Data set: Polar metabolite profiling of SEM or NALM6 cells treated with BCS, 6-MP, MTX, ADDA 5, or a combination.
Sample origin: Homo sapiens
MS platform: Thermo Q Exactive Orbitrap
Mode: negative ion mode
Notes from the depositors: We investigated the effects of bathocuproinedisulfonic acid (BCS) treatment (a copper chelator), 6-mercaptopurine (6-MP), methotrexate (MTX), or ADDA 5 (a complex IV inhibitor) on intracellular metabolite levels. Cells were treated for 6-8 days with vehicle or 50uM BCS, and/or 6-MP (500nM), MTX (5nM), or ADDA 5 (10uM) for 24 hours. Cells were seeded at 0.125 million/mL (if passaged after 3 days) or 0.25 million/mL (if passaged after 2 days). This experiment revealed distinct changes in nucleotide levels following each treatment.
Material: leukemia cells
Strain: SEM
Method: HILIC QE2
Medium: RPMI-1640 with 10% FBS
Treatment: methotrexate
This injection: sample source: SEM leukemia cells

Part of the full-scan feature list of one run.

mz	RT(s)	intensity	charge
371.029	499	4.2e5	1
202.037	499	3.9e5	-
110.026	499	3.2e5	-
353.009	499	3.1e5	-
383.064	499	3.0e5	-
74.025	499	2.7e5	-
151.995	499	2.2e5	-
156.014	499	2.0e5	-
289.029	499	2.0e5	-
339.074	500	2.5e6	1
349.039	500	1.5e6	-
71.014	500	1.1e6	-
211.002	500	1.0e6	-
329.073	500	9.3e5	-
355.052	500	7.8e5	-
338.078	500	6.6e5	-
234.062	500	4.4e5	-
161.010	500	3.7e5	-
351.055	500	3.1e5	-
318.084	500	2.8e5	-
367.999	500	2.6e5	-
170.011	500	2.5e5	-
249.043	500	1.9e5	-
130.982	500	1.9e5	-
567.049	500	1.8e5	-
294.083	500	1.8e5	-
263.058	502	2.6e6	1
341.019	502	2.4e6	1
182.010	502	1.9e6	-
89.024	502	1.9e6	-
160.993	502	1.8e6	-
143.000	502	9.6e5	-
124.000	502	8.5e5	-
152.990	502	6.8e5	-
262.062	502	6.7e5	1
88.040	502	6.0e5	-
185.970	502	5.6e5	-
106.997	502	4.4e5	-
515.035	502	4.1e5	-
229.987	502	3.5e5	-
108.005	502	3.2e5	-
343.034	502	2.8e5	-
73.029	502	2.8e5	-
123.010	502	2.8e5	-
353.019	502	2.6e5	-
247.027	502	2.6e5	-
148.035	502	2.6e5	-
273.062	502	2.5e5	-
110.992	502	2.5e5	-
203.038	502	2.4e5	-
226.013	502	2.1e5	-
352.069	502	2.1e5	-
204.016	502	1.8e5	-
289.057	502	1.7e5	-
313.023	503	1.3e6	1
291.083	503	1.2e6	-
321.045	503	9.8e5	1
487.040	503	7.1e5	1
295.013	503	4.7e5	-
459.045	503	4.7e5	-
664.119	503	4.2e5	1
382.965	503	3.7e5	-
418.996	503	2.9e5	1
273.073	503	2.8e5	-
245.031	503	2.6e5	-
370.063	503	1.9e5	-
394.009	503	1.9e5	-
274.057	503	1.8e5	-
307.067	504	2.5e5	-
380.986	504	2.4e5	-
307.030	504	2.3e5	-
335.071	504	2.0e5	-
260.993	508	3.3e5	-
281.051	509	2.6e6	-
226.997	509	2.4e6	-
160.993	509	2.1e6	-
130.016	509	1.8e6	-
327.057	509	1.1e6	-
228.994	509	8.1e5	-
263.041	509	7.1e5	1
195.052	509	5.6e5	-
171.031	509	5.2e5	-
302.052	509	4.2e5	-
138.987	509	3.5e5	-
130.982	509	3.4e5	-
377.035	509	2.8e5	-
310.998	509	2.4e5	-
343.052	509	2.4e5	-
322.980	509	2.2e5	-
136.041	509	2.1e5	-
357.058	509	2.0e5	-
353.054	510	8.5e5	1
348.058	510	7.0e5	1
286.057	510	5.5e5	-
259.057	510	3.3e5	-
315.034	510	2.4e5	-
373.078	510	2.3e5	-
133.016	511	2.2e6	-
145.060	511	1.3e6	-
175.026	511	1.3e6	-
